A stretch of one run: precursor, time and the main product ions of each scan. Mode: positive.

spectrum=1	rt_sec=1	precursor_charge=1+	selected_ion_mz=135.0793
#M/Z	rel_int
84.0326	13
93.0453	100
94.0531	82
135.0792	62

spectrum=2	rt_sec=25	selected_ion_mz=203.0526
#M/Z	rel_int
69.0707	4
86.0970	100
157.0760	12
203.0527	8

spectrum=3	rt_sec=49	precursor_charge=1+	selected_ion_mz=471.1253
#M/Z	rel_int
70.0659	8
84.0815	7
86.0971	13
91.9642	7
146.8245	5
156.9630	5
163.0394	6
261.1486	6
278.1820	9
471.1273	100

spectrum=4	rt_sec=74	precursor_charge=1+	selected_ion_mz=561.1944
#M/Z	rel_int
70.0659	5
86.0972	5
95.0109	4
113.0218	4
185.0427	5
201.0379	5
202.0596	16
203.0525	14
257.0783	3
343.3714	3
351.1191	4
371.4480	3
516.6829	4
561.1943	100

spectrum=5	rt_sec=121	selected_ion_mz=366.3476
#M/Z	rel_int
100.1124	100
366.3473	47

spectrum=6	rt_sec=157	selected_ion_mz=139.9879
#M/Z	rel_int
56.9656	7
57.9357	7
74.0972	100
98.9846	6
114.0892	16
116.9722	30

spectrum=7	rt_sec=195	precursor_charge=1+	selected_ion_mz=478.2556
#M/Z	rel_int
84.8773	2
212.0675	19
257.3217	2
289.1771	15
447.9251	3
460.2398	5
478.2554	100

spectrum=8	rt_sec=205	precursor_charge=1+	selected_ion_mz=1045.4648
#M/Z	rel_int
238.0833	6
430.1981	21
474.2244	37
550.2402	100

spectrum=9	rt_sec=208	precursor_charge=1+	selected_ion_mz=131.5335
#M/Z	rel_int
86.0969	34
88.0047	76
88.0235	13
97.0099	100
99.0036	4
106.0150	10
115.9641	19
116.9721	7
122.0192	7
125.9610	5

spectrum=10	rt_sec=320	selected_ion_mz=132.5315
#M/Z	rel_int
86.0972	8
88.0049	8
89.0027	73
97.0103	9
98.0079	100
107.0131	11
117.9599	22
118.9680	9

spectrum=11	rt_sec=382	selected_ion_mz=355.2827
#M/Z	rel_int
154.0074	7
161.9981	6
175.7972	8
218.8685	14
260.1996	6
308.9008	29
331.9182	10
355.2825	100

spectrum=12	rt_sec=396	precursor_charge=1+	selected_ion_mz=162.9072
#M/Z	rel_int
54.0346	28
122.0718	42
133.0290	100
135.0438	72

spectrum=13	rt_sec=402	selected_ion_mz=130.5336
#M/Z	rel_int
77.9994	4
87.0047	100
96.0099	17
113.9640	23

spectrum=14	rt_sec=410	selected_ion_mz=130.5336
#M/Z	rel_int
87.0048	100
96.0100	20
113.9642	25

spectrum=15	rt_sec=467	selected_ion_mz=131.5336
#M/Z	rel_int
62.9299	10
88.0048	82
91.0296	26
97.0100	100
106.0152	13
115.9643	27
116.9721	10
121.9661	7

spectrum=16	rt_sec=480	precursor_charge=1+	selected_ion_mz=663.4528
#M/Z	rel_int
57.0708	35
147.1163	4
327.0779	64
352.0102	4
383.1400	59
439.2020	55
495.2656	100
551.3285	27
607.3906	47
663.4535	50

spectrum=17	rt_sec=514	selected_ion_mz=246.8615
#M/Z	rel_int
84.9604	6
110.1144	4
172.0162	4
180.8886	9
190.0639	9
199.0651	7
208.8835	12
217.0761	5
219.0903	100
226.8935	38

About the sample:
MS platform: Orbitrap
Study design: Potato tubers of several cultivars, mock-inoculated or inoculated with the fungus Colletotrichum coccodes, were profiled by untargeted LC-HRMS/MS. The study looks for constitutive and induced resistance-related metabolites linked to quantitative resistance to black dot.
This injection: run type: pooled QC
Repository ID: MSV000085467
